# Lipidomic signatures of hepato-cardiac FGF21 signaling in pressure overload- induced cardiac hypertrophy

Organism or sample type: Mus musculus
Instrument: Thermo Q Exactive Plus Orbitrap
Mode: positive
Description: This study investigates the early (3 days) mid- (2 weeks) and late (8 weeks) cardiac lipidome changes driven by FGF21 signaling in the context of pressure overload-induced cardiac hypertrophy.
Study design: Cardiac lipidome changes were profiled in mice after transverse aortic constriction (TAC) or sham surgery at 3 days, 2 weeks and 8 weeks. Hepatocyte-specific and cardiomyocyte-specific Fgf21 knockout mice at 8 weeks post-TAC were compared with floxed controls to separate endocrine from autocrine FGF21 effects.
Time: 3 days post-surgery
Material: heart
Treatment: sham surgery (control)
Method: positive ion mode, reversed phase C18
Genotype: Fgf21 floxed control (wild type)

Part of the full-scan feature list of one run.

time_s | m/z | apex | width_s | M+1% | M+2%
31 | 227.2060 | 1.5e6 | 7 | - | -
33 | 160.1329 | 1.4e6 | 5 | - | -
33 | 302.1953 | 1.3e6 | 5 | - | -
33 | 242.1745 | 7.2e5 | 5 | - | -
33 | 372.2220 | 5.0e5 | 5 | - | -
33 | 228.1590 | 4.7e5 | 7 | - | -
33 | 164.1067 | 4.4e5 | 7 | - | -
33 | 154.1223 | 4.3e5 | 11 | - | -
33 | 284.2060 | 4.0e5 | 4 | - | -
33 | 152.0704 | 3.5e5 | 8 | - | -
33 | 258.1694 | 3.5e5 | 6 | - | -
33 | 176.1278 | 3.1e5 | 8 | - | -
33 | 397.3055 | 3.1e5 | 6 | - | -
33 | 274.1642 | 2.0e5 | 6 | - | -
33 | 166.1225 | 1.6e5 | 10 | - | -
33 | 321.1491 | 1.1e5 | 9 | - | -
35 | 330.2267 | 1.5e6 | 8 | - | -
35 | 222.1484 | 1.2e6 | 8 | - | -
35 | 188.1754 | 1.1e6 | 8 | - | -
35 | 187.1438 | 8.6e5 | 9 | - | -
35 | 184.1693 | 7.2e5 | 5 | - | -
35 | 158.1537 | 6.3e5 | 8 | - | -
35 | 152.1067 | 4.1e5 | 10 | - | -
35 | 328.1957 | 3.9e5 | 5 | - | -
35 | 151.0962 | 3.9e5 | 10 | - | -
35 | 344.2423 | 3.7e5 | 10 | - | -
35 | 212.1641 | 3.3e5 | 8 | - | -
35 | 274.2005 | 3.2e5 | 6 | - | -
35 | 284.1697 | 2.7e5 | 8 | - | -
35 | 261.1107 | 2.6e5 | 11 | - | -
35 | 298.1855 | 2.5e5 | 5 | - | -
35 | 180.1016 | 2.5e5 | 8 | - | -
35 | 240.1800 | 2.2e5 | 12 | - | -
35 | 198.1486 | 2.0e5 | 8 | - | -
35 | 328.2111 | 2.0e5 | 9 | - | -
35 | 342.2268 | 1.9e5 | 10 | - | -
35 | 196.1329 | 1.8e5 | 14 | - | -
35 | 167.1066 | 1.5e5 | 12 | - | -
35 | 288.1799 | 1.4e5 | 10 | - | -
35 | 235.1682 | 1.3e5 | 16 | - | -
35 | 192.1380 | 1.1e5 | 16 | - | -
37 | 189.0969 | 1.7e6 | 8 | 13 | 14
37 | 376.2678 | 1.5e6 | 10 | - | -
37 | 284.0460 | 1.5e6 | 8 | 22 | 24
37 | 314.2318 | 1.4e6 | 6 | - | -
37 | 152.0358 | 1.0e6 | 8 | - | -
37 | 182.1901 | 8.2e5 | 8 | - | -
37 | 265.0151 | 7.8e5 | 8 | - | -
37 | 226.1797 | 7.5e5 | 6 | - | -
37 | 188.0765 | 6.9e5 | 8 | - | -
37 | 286.2369 | 6.3e5 | 10 | - | -
37 | 358.2580 | 6.0e5 | 10 | - | -
37 | 174.1598 | 5.7e5 | 8 | - | -
37 | 288.2161 | 5.7e5 | 6 | - | -
37 | 241.9991 | 5.6e5 | 8 | - | -
37 | 567.3634 | 5.5e5 | 14 | - | -
37 | 303.0768 | 5.4e5 | 8 | - | -
37 | 180.1380 | 5.0e5 | 8 | - | -
37 | 244.1902 | 3.7e5 | 10 | - | -
37 | 223.9886 | 3.5e5 | 10 | - | -
37 | 356.2424 | 2.6e5 | 10 | - | -
37 | 156.1494 | 2.4e5 | 12 | - | -
37 | 267.0126 | 2.2e5 | 8 | - | -
37 | 155.0299 | 2.2e5 | 8 | - | -
37 | 230.1233 | 2.1e5 | 8 | - | -
37 | 159.0864 | 1.9e5 | 8 | - | -
37 | 202.1286 | 1.9e5 | 8 | - | -
37 | 328.2476 | 1.8e5 | 12 | - | -
37 | 211.1325 | 1.7e5 | 10 | - | -
37 | 332.2426 | 1.5e5 | 16 | - | -
37 | 153.0908 | 1.5e5 | 16 | - | -
37 | 302.2317 | 1.4e5 | 10 | - | -
37 | 200.1129 | 1.4e5 | 8 | - | -
37 | 346.2581 | 1.4e5 | 16 | - | -
37 | 198.1849 | 1.3e5 | 14 | - | -
37 | 157.1334 | 1.3e5 | 12 | - | -
37 | 300.1805 | 1.2e5 | 8 | - | -
37 | 165.0908 | 9.6e4 | 8 | - | -
37 | 197.1170 | 9.5e4 | 8 | - | -
39 | 316.2476 | 1.3e6 | 6 | - | -
39 | 442.3360 | 1.0e6 | 10 | - | -
39 | 540.3626 | 4.9e5 | 10 | 50 | -
39 | 340.2477 | 4.2e5 | 8 | - | -
39 | 809.5389 | 3.3e5 | 8 | 48 | -
39 | 382.2582 | 2.3e5 | 6 | - | -
39 | 370.2582 | 2.2e5 | 12 | - | -
39 | 405.5236 | 2.0e5 | 8 | - | -
39 | 195.1378 | 1.7e5 | 14 | - | -
39 | 423.9544 | 1.6e5 | 10 | - | -
39 | 338.2530 | 1.4e5 | 14 | - | -
39 | 360.2891 | 1.4e5 | 14 | - | -
39 | 237.1482 | 1.1e5 | 16 | - | -
39 | 181.1221 | 1.0e5 | 23 | - | -
41 | 228.1955 | 1.4e6 | 6 | - | -
41 | 389.2539 | 1.4e6 | 10 | - | -
41 | 366.2634 | 6.3e5 | 6 | - | -
41 | 384.2739 | 4.8e5 | 8 | - | -
41 | 360.2738 | 2.6e5 | 8 | - | -
41 | 329.0047 | 2.1e5 | 8 | - | -
41 | 330.2633 | 2.0e5 | 21 | - | -
41 | 362.3046 | 1.3e5 | 10 | - | -
41 | 314.2682 | 8.2e4 | 38 | - | -
41 | 398.2895 | 7.6e4 | 10 | - | -
43 | 342.2633 | 1.1e6 | 6 | - | -
43 | 495.3424 | 7.7e5 | 10 | - | -
43 | 362.2683 | 6.7e5 | 8 | - | -
43 | 386.2896 | 5.1e5 | 8 | - | -
43 | 502.3156 | 2.5e5 | 8 | - | -
43 | 314.1956 | 2.3e5 | 20 | - | -
43 | 386.2532 | 2.1e5 | 16 | - | -
43 | 171.1377 | 1.6e5 | 8 | - | -
43 | 268.2378 | 7.4e4 | 54 | - | -
43 | 328.2841 | 7.3e4 | 10 | - | -
45 | 412.3050 | 1.1e6 | 6 | - | -
45 | 270.3149 | 7.2e5 | 6 | - | -
45 | 328.2992 | 4.6e5 | 6 | - | -
45 | 573.7013 | 3.0e5 | 8 | - | -
45 | 356.2789 | 2.8e5 | 8 | - | -
45 | 634.4210 | 2.2e5 | 8 | 98 | -
45 | 476.3186 | 1.7e5 | 10 | - | -
45 | 430.2785 | 1.0e5 | 16 | - | -
45 | 269.2106 | 8.5e4 | 23 | - | -
47 | 394.2945 | 1.2e6 | 10 | - | -
47 | 348.3253 | 1.0e6 | 8 | 22 | -
47 | 388.3050 | 9.0e5 | 6 | - | -
47 | 438.3209 | 4.3e5 | 8 | - | -
47 | 474.2869 | 3.1e5 | 18 | - | -
47 | 316.2840 | 1.9e5 | 7 | - | -
49 | 473.2657 | 3.6e5 | 9 | - | -
49 | 214.2526 | 3.3e5 | 9 | - | -
49 | 400.2688 | 2.9e5 | 8 | - | -
49 | 244.2631 | 1.9e5 | 7 | - | -
49 | 295.2263 | 1.4e5 | 11 | - | -
49 | 360.3103 | 1.4e5 | 5 | - | -
49 | 297.2418 | 1.1e5 | 23 | - | -
49 | 213.2153 | 8.3e4 | 117 | - | -
51 | 414.3208 | 1.2e6 | 7 | 24 | -
51 | 422.3623 | 1.0e6 | 5 | - | -
51 | 358.2946 | 5.1e5 | 7 | - | -
51 | 454.3886 | 3.5e5 | 7 | - | -
51 | 272.2579 | 3.4e5 | 7 | - | -
51 | 698.5044 | 3.2e5 | 7 | - | -
51 | 420.3104 | 2.2e5 | 9 | - | -
51 | 256.2630 | 2.0e5 | 9 | - | -
51 | 394.3313 | 1.5e5 | 7 | - | -
51 | 406.3309 | 1.2e5 | 9 | - | -
51 | 364.2839 | 1.2e5 | 7 | - | -
51 | 318.3148 | 9.8e4 | 17 | - | -
51 | 197.2011 | 7.1e4 | 106 | - | -
52 | 408.3466 | 1.8e6 | 5 | - | -
52 | 230.2475 | 1.4e6 | 7 | - | -
52 | 578.0388 | 1.1e6 | 7 | 116 | -
52 | 321.2418 | 1.0e6 | 5 | - | -
52 | 163.0752 | 8.1e5 | 7 | - | -
52 | 388.2115 | 7.3e5 | 7 | - | -
52 | 866.5548 | 6.6e5 | 7 | 110 | -
52 | 319.2263 | 4.1e5 | 9 | - | -
52 | 303.2316 | 4.0e5 | 7 | - | -
52 | 382.2947 | 3.5e5 | 13 | - | -
52 | 366.2997 | 3.3e5 | 9 | - | -
52 | 563.6982 | 3.1e5 | 7 | - | -
52 | 424.3416 | 1.8e5 | 7 | - | -
52 | 291.2313 | 1.8e5 | 5 | - | -
52 | 380.3153 | 1.3e5 | 7 | - | -
52 | 402.3206 | 9.8e4 | 21 | - | -
54 | 518.3237 | 4.9e5 | 7 | 30 | -
54 | 574.3710 | 4.3e5 | 9 | - | -
54 | 433.7810 | 3.7e5 | 11 | - | -
54 | 436.3051 | 2.7e5 | 17 | 46 | -
54 | 660.4884 | 2.4e5 | 7 | - | -
54 | 704.5148 | 1.8e5 | 9 | - | -
54 | 748.5412 | 1.5e5 | 7 | - | -
54 | 366.2915 | 7.0e4 | 8 | - | -
56 | 374.3405 | 1.2e6 | 6 | - | -
56 | 399.2496 | 1.1e6 | 6 | - | -
56 | 486.3544 | 7.4e5 | 6 | - | -
56 | 300.3253 | 4.5e5 | 6 | - | -
56 | 500.3704 | 4.2e5 | 13 | - | -
56 | 572.4355 | 4.0e5 | 8 | - | -
56 | 256.2991 | 3.2e5 | 8 | - | -
56 | 616.4625 | 2.6e5 | 8 | - | -
56 | 390.3206 | 2.5e5 | 17 | - | -
56 | 384.3099 | 2.5e5 | 11 | - | -
56 | 296.2577 | 2.2e5 | 8 | - | -
56 | 269.2468 | 1.9e5 | 9 | - | -
56 | 286.2733 | 1.5e5 | 19 | - | -
56 | 327.2524 | 1.3e5 | 19 | - | -
56 | 420.2950 | 9.7e4 | 35 | - | -
56 | 404.3361 | 9.6e4 | 15 | - | -
56 | 410.3255 | 8.7e4 | 15 | - | -
58 | 510.2820 | 1.1e6 | 8 | 23 | -
58 | 205.0855 | 8.6e5 | 8 | - | -
58 | 484.3835 | 5.5e5 | 8 | - | -
58 | 528.4096 | 3.4e5 | 8 | - | -
58 | 376.3562 | 3.4e5 | 10 | - | -
58 | 364.3198 | 2.6e5 | 6 | - | -
58 | 408.3937 | 1.5e5 | 10 | - | -
60 | 418.3517 | 1.5e6 | 8 | 21 | -
60 | 494.3233 | 1.4e6 | 8 | 24 | -
60 | 472.3411 | 1.3e6 | 8 | - | -
60 | 355.2831 | 9.4e5 | 8 | 23 | -
60 | 314.3045 | 9.4e5 | 8 | - | -
60 | 396.3312 | 6.4e5 | 8 | - | -
60 | 432.3672 | 5.2e5 | 12 | 31 | -
60 | 440.3570 | 4.7e5 | 8 | - | -
60 | 417.3317 | 3.6e5 | 6 | - | -
60 | 242.2835 | 3.5e5 | 8 | - | -
60 | 395.2760 | 3.2e5 | 8 | - | -
60 | 184.0730 | 2.8e5 | 8 | - | -
60 | 373.2939 | 2.7e5 | 8 | - | -
60 | 444.3308 | 2.5e5 | 10 | - | -
60 | 431.3470 | 2.3e5 | 6 | - | -
60 | 542.4256 | 2.1e5 | 15 | - | -
60 | 474.4145 | 2.0e5 | 8 | - | -
60 | 586.4514 | 1.9e5 | 8 | - | -
60 | 357.2988 | 1.6e5 | 10 | - | -
60 | 400.3049 | 1.3e5 | 23 | - | -
60 | 460.3988 | 1.1e5 | 8 | - | -
60 | 428.3361 | 1.0e5 | 21 | - | -
60 | 201.1959 | 8.5e4 | 80 | - | -
60 | 279.2313 | 7.3e4 | 26 | - | -
62 | 722.5039 | 1.4e6 | 8 | - | -
62 | 542.3209 | 8.1e5 | 10 | 31 | -
62 | 352.3047 | 3.4e5 | 12 | - | -
62 | 380.3359 | 2.2e5 | 8 | - | -
62 | 482.4196 | 1.2e5 | 12 | - | -
62 | 422.3836 | 9.4e4 | 32 | - | -
64 | 340.3198 | 9.8e5 | 6 | - | -
64 | 478.2920 | 9.6e5 | 6 | - | -
64 | 482.3234 | 6.7e5 | 6 | - | -
64 | 672.4314 | 4.2e5 | 8 | 131 | -
64 | 504.8259 | 4.1e5 | 6 | - | -
64 | 528.3072 | 3.0e5 | 6 | - | -
64 | 504.5751 | 2.1e5 | 12 | - | -
64 | 604.3605 | 2.1e5 | 15 | - | -
64 | 448.2895 | 1.8e5 | 8 | - | -
64 | 454.3731 | 1.5e5 | 11 | - | -
64 | 339.2880 | 1.1e5 | 14 | - | -
66 | 386.3257 | 8.9e5 | 10 | 22 | -
66 | 303.2312 | 8.1e5 | 8 | - | -
66 | 258.2786 | 5.4e5 | 8 | - | -
66 | 468.3887 | 4.6e5 | 8 | - | -
66 | 390.3359 | 4.2e5 | 10 | - | -
66 | 298.2734 | 3.0e5 | 6 | - | -
66 | 280.2628 | 2.8e5 | 17 | - | -
66 | 328.3206 | 1.5e5 | 11 | - | -
66 | 384.3462 | 1.2e5 | 17 | - | -
66 | 227.2002 | 9.7e4 | 10 | - | -
68 | 326.3776 | 1.9e6 | 6 | - | -
68 | 305.2469 | 1.4e6 | 8 | 22 | -
68 | 736.4838 | 1.0e6 | 6 | - | -
68 | 392.3517 | 7.0e5 | 8 | - | -
68 | 350.3048 | 4.8e5 | 8 | - | -
68 | 618.4209 | 2.7e5 | 6 | - | -
68 | 406.3674 | 2.6e5 | 8 | - | -
68 | 287.2363 | 2.0e5 | 10 | - | -
68 | 508.3394 | 1.6e5 | 8 | - | -
68 | 430.3514 | 9.5e4 | 22 | - | -
68 | 737.5669 | 9.4e4 | 8 | - | -
68 | 284.2064 | 9.3e4 | 132 | - | -
68 | 410.3466 | 9.1e4 | 15 | - | -
68 | 496.4200 | 8.2e4 | 31 | - | -
71 | 486.3786 | 9.7e5 | 6 | 29 | -
71 | 300.2891 | 8.8e5 | 7 | 23 | -
71 | 450.3572 | 5.5e5 | 9 | 29 | -
71 | 282.2786 | 5.3e5 | 7 | - | -
71 | 574.3945 | 4.1e5 | 7 | - | -
71 | 397.2943 | 3.8e5 | 11 | - | -
71 | 456.3680 | 3.0e5 | 9 | - | -
71 | 531.3195 | 2.3e5 | 8 | - | -
71 | 636.3870 | 1.7e5 | 11 | - | -
72 | 370.2945 | 1.5e6 | 5 | - | -
72 | 567.8652 | 6.1e5 | 5 | - | -
72 | 412.3415 | 5.0e5 | 11 | 27 | -
72 | 384.3940 | 1.1e5 | 24 | - | -
74 | 284.3304 | 9.9e5 | 7 | - | -
74 | 486.3431 | 3.6e5 | 7 | - | -
74 | 644.4936 | 2.2e5 | 5 | - | -
74 | 588.4091 | 2.2e5 | 7 | - | -
74 | 560.4146 | 1.9e5 | 11 | - | -
74 | 596.3553 | 1.9e5 | 7 | - | -
74 | 227.1273 | 1.4e5 | 11 | - | -
75 | 543.3417 | 1.7e6 | 7 | - | -
75 | 572.3932 | 1.6e6 | 7 | - | -
75 | 534.2940 | 7.8e5 | 6 | - | -
75 | 564.3132 | 4.4e5 | 9 | 41 | -
75 | 184.0730 | 4.0e5 | 7 | - | -
75 | 556.4408 | 3.2e5 | 7 | - | -
75 | 516.3317 | 3.1e5 | 7 | - | -
75 | 580.2909 | 3.0e5 | 9 | - | -
75 | 599.2609 | 2.9e5 | 11 | - | -
75 | 600.4665 | 2.7e5 | 7 | - | -
75 | 195.1224 | 2.2e5 | 22 | - | -
75 | 702.5345 | 1.9e5 | 13 | - | -
75 | 516.3883 | 1.9e5 | 11 | - | -
75 | 478.3258 | 9.5e4 | 9 | - | -
75 | 624.3865 | 7.9e4 | 11 | - | -
77 | 302.3044 | 5.1e5 | 8 | - | -
77 | 616.0485 | 3.4e5 | 7 | 120 | -
77 | 544.3830 | 3.4e5 | 8 | - | -
77 | 512.4146 | 3.3e5 | 8 | - | -
77 | 594.3755 | 3.0e5 | 9 | - | -
77 | 442.3152 | 3.0e5 | 9 | - | -
77 | 658.5089 | 2.4e5 | 8 | - | -
77 | 586.2955 | 1.5e5 | 8 | - | -
77 | 355.2880 | 1.2e5 | 21 | - | -
77 | 370.3669 | 1.2e5 | 9 | - | -
77 | 167.0129 | 1.1e5 | 122 | - | -
77 | 558.3990 | 9.4e4 | 13 | - | -
77 | 311.2934 | 8.8e4 | 8 | - | -
77 | 472.3623 | 8.2e4 | 14 | - | -
80 | 402.3563 | 7.0e5 | 9 | - | -
80 | 652.4175 | 6.1e5 | 5 | 37 | -
80 | 544.3363 | 5.4e5 | 7 | 26 | -
80 | 548.3706 | 4.5e5 | 11 | 29 | -
80 | 468.3885 | 3.8e5 | 8 | - | -
80 | 614.4827 | 2.8e5 | 8 | - | -
80 | 924.0707 | 2.6e5 | 7 | - | -
80 | 620.3911 | 2.5e5 | 9 | - | -
80 | 538.3136 | 1.1e5 | 16 | - | -
80 | 705.7693 | 1.0e5 | 6 | 156 | -
80 | 514.3740 | 9.2e4 | 17 | - | -
81 | 472.3260 | 9.6e5 | 6 | 26 | -
81 | 444.3673 | 7.5e5 | 7 | 26 | -
81 | 500.3567 | 3.2e5 | 6 | 35 | -
81 | 372.3463 | 2.6e5 | 8 | - | -
81 | 542.4040 | 2.3e5 | 6 | - | -
81 | 622.3705 | 1.6e5 | 9 | - | -
81 | 575.6203 | 1.5e5 | 7 | - | -
81 | 766.8239 | 1.2e5 | 7 | 166 | -
81 | 575.3696 | 1.0e5 | 7 | 110 | -
81 | 446.3830 | 9.2e4 | 5 | - | -
82 | 342.3358 | 1.7e6 | 5 | 23 | -
82 | 608.3919 | 9.6e5 | 5 | 30 | 21
82 | 424.3632 | 3.7e5 | 9 | - | -
82 | 336.3251 | 3.6e5 | 7 | - | -
82 | 270.3148 | 3.1e5 | 7 | - | -
82 | 570.4568 | 2.7e5 | 9 | 35 | -
82 | 399.3941 | 1.8e5 | 7 | - | -
83 | 480.3081 | 7.0e5 | 6 | 22 | -
83 | 540.3654 | 4.4e5 | 7 | - | -
83 | 646.4073 | 2.3e5 | 7 | 35 | -
83 | 622.4073 | 1.5e5 | 7 | 40 | -
83 | 273.2280 | 1.5e5 | 61 | - | -
83 | 564.3293 | 1.1e5 | 7 | - | -
83 | 307.2623 | 8.8e4 | 16 | - | -
83 | 456.3313 | 7.1e4 | 7 | - | -
84 | 352.3206 | 5.9e5 | 5 | 25 | -
84 | 526.4309 | 2.8e5 | 7 | 28 | -
84 | 439.4250 | 2.8e5 | 7 | 32 | -
84 | 324.2891 | 2.4e5 | 4 | - | -
84 | 470.3835 | 1.7e5 | 6 | - | -
84 | 380.3363 | 1.7e5 | 6 | - | -
84 | 397.3783 | 1.6e5 | 5 | - | -
84 | 428.2993 | 1.6e5 | 6 | - | -
84 | 658.4074 | 1.5e5 | 6 | - | -
84 | 410.3737 | 1.5e5 | 5 | - | -
84 | 453.4408 | 1.1e5 | 5 | - | -
84 | 256.2993 | 7.3e4 | 7 | - | -
86 | 696.3783 | 1.1e6 | 4 | 36 | -
86 | 564.3659 | 7.8e5 | 6 | 29 | 25
86 | 480.3443 | 7.6e5 | 5 | 26 | -
86 | 695.3580 | 2.7e5 | 4 | - | -
86 | 710.3941 | 2.3e5 | 4 | - | -
86 | 530.3684 | 7.4e4 | 9 | - | -
87 | 724.4100 | 1.7e6 | 5 | 41 | 8
87 | 637.3052 | 1.4e6 | 5 | 31 | -
87 | 738.4254 | 1.2e6 | 5 | 43 | 9
87 | 452.3729 | 4.6e5 | 5 | 27 | -
87 | 681.3424 | 3.0e5 | 4 | - | -
87 | 482.4047 | 2.8e5 | 7 | 24 | -
87 | 554.4260 | 1.7e5 | 4 | - | -
87 | 752.4048 | 9.9e4 | 4 | - | -
87 | 336.3102 | 8.8e4 | 6 | - | -
87 | 666.4338 | 8.7e4 | 5 | - | -
87 | 790.5306 | 8.2e4 | 4 | - | -
88 | 510.3995 | 3.7e5 | 4 | - | -
88 | 300.2012 | 1.3e5 | 331 | - | -
89 | 520.3400 | 7.7e5 | 4 | 28 | 24
89 | 195.1225 | 1.8e5 | 11 | - | -
89 | 348.3257 | 9.6e4 | 6 | - | -
90 | 482.3606 | 9.5e5 | 6 | 24 | -
90 | 746.5050 | 1.2e5 | 6 | 40 | -
90 | 748.4761 | 9.0e4 | 6 | - | -
90 | 328.3208 | 9.0e4 | 6 | - | -
90 | 532.3379 | 8.8e4 | 5 | - | -
90 | 506.3609 | 7.1e4 | 4 | - | -
90 | 412.3785 | 8.5e5 | 5 | 25 | -
90 | 414.3577 | 6.6e5 | 6 | 25 | -
90 | 466.3740 | 3.5e5 | 5 | 25 | -
90 | 494.4054 | 1.8e5 | 4 | - | -
90 | 486.3944 | 1.5e5 | 4 | - | -
90 | 323.2401 | 1.3e5 | 3 | - | -
90 | 420.3319 | 1.1e5 | 4 | - | -
91 | 438.2979 | 1.0e6 | 5 | 23 | -
91 | 660.4237 | 1.1e5 | 6 | 37 | -
92 | 356.3522 | 3.8e5 | 5 | 26 | -
92 | 286.3101 | 3.6e5 | 8 | 17 | -
92 | 422.3476 | 2.6e5 | 4 | - | -
92 | 450.3790 | 1.9e5 | 4 | - | -
